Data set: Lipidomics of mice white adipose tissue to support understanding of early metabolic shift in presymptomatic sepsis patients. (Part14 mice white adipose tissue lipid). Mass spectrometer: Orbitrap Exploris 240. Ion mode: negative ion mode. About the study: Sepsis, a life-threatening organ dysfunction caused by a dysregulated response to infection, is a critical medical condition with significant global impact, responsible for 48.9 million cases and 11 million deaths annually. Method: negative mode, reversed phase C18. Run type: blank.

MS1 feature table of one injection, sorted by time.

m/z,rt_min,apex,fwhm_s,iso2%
272.959,4.13,2.8e4,45,-
281.950,4.13,2.6e4,105,-
354.913,4.13,2.4e4,26,-
299.919,4.13,2.4e4,29,-
750.050,4.15,4.7e4,4,-
739.156,4.15,4.3e4,4,-
265.887,4.15,3.1e4,19,-
758.081,4.15,3.0e4,3,-
617.227,4.15,2.7e4,4,-
361.889,4.15,2.5e4,34,-
710.109,4.15,2.3e4,3,-
748.052,4.16,4.8e4,5,-
740.020,4.16,3.2e4,3,-
712.775,4.16,2.7e4,12,-
213.870,4.17,3.1e4,15,-
303.913,4.17,2.7e4,25,-
281.854,4.17,2.6e4,57,-
953.234,4.20,3.2e4,36,-
874.161,4.20,2.3e4,17,-
693.790,4.20,2.3e4,18,-
238.858,4.21,3.2e4,65,-
206.978,4.22,3.1e4,5,-
391.887,4.23,5.2e4,33,-
246.853,4.23,2.4e4,16,-
342.825,4.24,3.7e4,6,-
622.856,4.24,3.6e4,123,-
491.359,4.24,2.6e4,18,-
521.845,4.24,2.6e4,15,-
556.816,4.25,2.4e4,18,-
880.215,4.25,2.4e4,8,-
437.848,4.26,2.3e4,19,-
635.759,4.29,3.2e4,16,-
885.053,4.29,2.3e4,14,-
589.833,4.30,2.6e4,38,-
656.160,4.31,2.7e4,44,-
437.814,4.31,2.6e4,28,-
400.783,4.31,2.5e4,30,-
621.788,4.31,2.3e4,13,-
670.029,4.32,3.0e4,13,-
671.797,4.32,2.9e4,9,-
660.000,4.32,2.9e4,18,-
479.800,4.32,2.6e4,19,-
238.872,4.32,2.3e4,16,-
644.787,4.33,3.0e4,81,-
569.846,4.34,2.7e4,54,-
466.161,4.34,2.5e4,6,-
306.919,4.34,2.4e4,30,-
355.855,4.34,2.4e4,10,-
768.791,4.35,2.5e4,14,-
784.050,4.36,3.2e4,5,-
758.096,4.36,3.1e4,6,-
755.759,4.36,2.4e4,17,-
500.141,4.37,3.2e4,17,-
389.891,4.38,3.2e4,51,-
576.801,4.38,2.4e4,15,-
446.905,4.39,5.6e4,38,-
631.818,4.39,3.2e4,57,-
491.829,4.39,3.1e4,13,-
443.831,4.39,3.0e4,8,-
206.979,4.39,2.6e4,5,-
241.758,4.39,2.4e4,30,-
754.965,4.41,3.2e4,6,-
712.838,4.41,2.6e4,16,-
1025.254,4.41,2.6e4,13,-
222.830,4.41,2.3e4,3,-
328.880,4.42,3.0e4,17,-
411.881,4.42,2.7e4,31,-
212.929,4.43,2.5e4,26,-
324.882,4.44,2.3e4,14,-
436.877,4.44,2.3e4,9,-
318.851,4.46,2.5e4,12,-
223.848,4.46,2.4e4,23,-
566.146,4.46,2.3e4,7,-
362.941,4.47,3.0e4,28,-
511.962,4.47,2.6e4,15,-
280.904,4.47,2.3e4,6,-
308.935,4.48,3.5e4,23,-
626.253,4.48,2.6e4,11,-
564.344,4.49,5.1e4,4,-
784.765,4.49,3.3e4,5,-
506.133,4.49,3.0e4,52,-
309.174,4.49,2.5e4,17,-
564.148,4.51,2.8e4,18,-
247.840,4.53,2.9e4,44,-
641.777,4.53,2.5e4,19,-
651.104,4.53,2.3e4,15,-
371.840,4.54,2.6e4,22,-
258.916,4.56,2.9e4,38,-
229.881,4.56,2.3e4,15,-
458.861,4.57,2.4e4,16,-
491.830,4.57,2.4e4,11,-
247.983,4.58,2.4e4,13,-
491.359,4.58,2.4e4,26,-
584.206,4.58,2.3e4,14,-
670.028,4.59,2.3e4,5,-
361.889,4.62,2.9e4,9,-
566.834,4.62,2.7e4,11,-
201.822,4.62,2.3e4,19,-
745.138,4.64,3.5e4,55,-
656.160,4.64,2.4e4,7,-
293.884,4.65,2.9e4,8,-
437.814,4.65,2.8e4,12,-
211.949,4.66,2.9e4,4,-
441.892,4.66,2.8e4,9,-
504.804,4.66,2.3e4,23,-
253.772,4.67,4.1e4,12,-
298.156,4.67,2.3e4,7,-
354.913,4.68,2.3e4,26,-
213.870,4.69,3.9e4,16,-
223.848,4.69,3.2e4,13,-
458.861,4.70,2.9e4,5,-
241.883,4.72,2.4e4,22,-
565.282,4.73,3.3e4,35,-
280.825,4.74,2.7e4,27,-
227.492,4.74,2.4e4,36,-
660.000,4.75,3.4e4,54,-
923.027,4.75,3.3e4,3,-
312.856,4.75,2.4e4,10,-
521.846,4.75,2.3e4,14,-
794.167,4.76,3.9e4,3,-
907.059,4.76,3.7e4,4,-
204.957,4.76,2.9e4,69,-
221.851,4.76,2.4e4,29,-
880.060,4.77,4.7e4,3,-
905.061,4.77,4.0e4,3,-
204.980,4.77,2.5e4,14,-
577.085,4.78,3.1e4,24,-
684.826,4.78,2.4e4,7,-
446.845,4.79,4.0e4,9,-
273.918,4.79,3.4e4,22,-
634.761,4.79,3.2e4,30,-
492.898,4.79,2.9e4,86,-
617.226,4.79,2.7e4,14,-
588.820,4.79,2.6e4,18,-
361.889,4.79,2.4e4,43,-
712.837,4.80,2.5e4,11,-
233.930,4.80,2.5e4,79,-
597.011,4.81,2.6e4,5,-
436.816,4.81,2.3e4,7,-
774.809,4.82,2.4e4,11,-
304.940,4.84,2.7e4,46,-
641.776,4.84,2.6e4,8,-
331.979,4.84,2.6e4,102,-
395.908,4.86,2.9e4,89,-
368.889,4.87,4.9e4,80,-
381.859,4.87,3.5e4,64,-
262.857,4.87,2.6e4,9,-
503.066,4.87,2.4e4,18,-
491.359,4.88,2.5e4,31,-
247.840,4.88,2.4e4,19,-
953.233,4.90,3.5e4,14,-
686.774,4.90,3.0e4,9,-
462.117,4.90,3.0e4,43,-
206.979,4.90,2.9e4,9,-
236.759,4.91,3.3e4,40,-
656.160,4.92,2.5e4,10,-
644.786,4.92,2.3e4,16,-
491.830,4.92,2.3e4,7,-
635.759,4.93,2.9e4,28,-
281.854,4.93,2.4e4,13,-
298.156,4.93,2.3e4,23,-
314.736,4.96,2.3e4,17,-
225.025,5.00,3.2e4,51,-
328.881,5.00,2.3e4,15,-
248.850,5.01,2.4e4,15,-
243.947,5.02,3.0e4,33,-
768.791,5.03,3.5e4,51,-
748.744,5.05,3.1e4,14,-
686.773,5.05,3.1e4,44,-
342.825,5.05,2.7e4,27,-
661.997,5.07,2.6e4,43,-
241.758,5.07,2.6e4,43,-
491.829,5.09,3.1e4,15,-
212.929,5.09,3.0e4,62,-
566.774,5.09,2.7e4,15,-
412.192,5.10,2.7e4,3,-
569.846,5.10,2.5e4,9,-
603.809,5.11,3.2e4,44,-
880.214,5.12,2.8e4,9,-
587.978,5.13,3.2e4,23,-
506.132,5.15,2.7e4,30,-
745.139,5.17,3.5e4,28,-
390.873,5.17,2.7e4,25,-
238.871,5.17,2.3e4,21,-
354.913,5.18,3.4e4,30,-
755.761,5.18,2.5e4,7,-
466.161,5.19,2.5e4,10,-
450.845,5.20,2.6e4,33,-
621.788,5.20,2.6e4,4,-
564.148,5.20,2.5e4,35,-
303.913,5.20,2.5e4,15,-
520.832,5.20,2.3e4,30,-
293.884,5.21,2.4e4,41,-
696.793,5.21,2.3e4,14,-
504.804,5.22,2.7e4,45,-
247.840,5.22,2.6e4,18,-
302.899,5.22,2.4e4,5,-
262.857,5.22,2.3e4,7,-
458.861,5.23,2.9e4,41,-
447.106,5.23,2.5e4,40,-
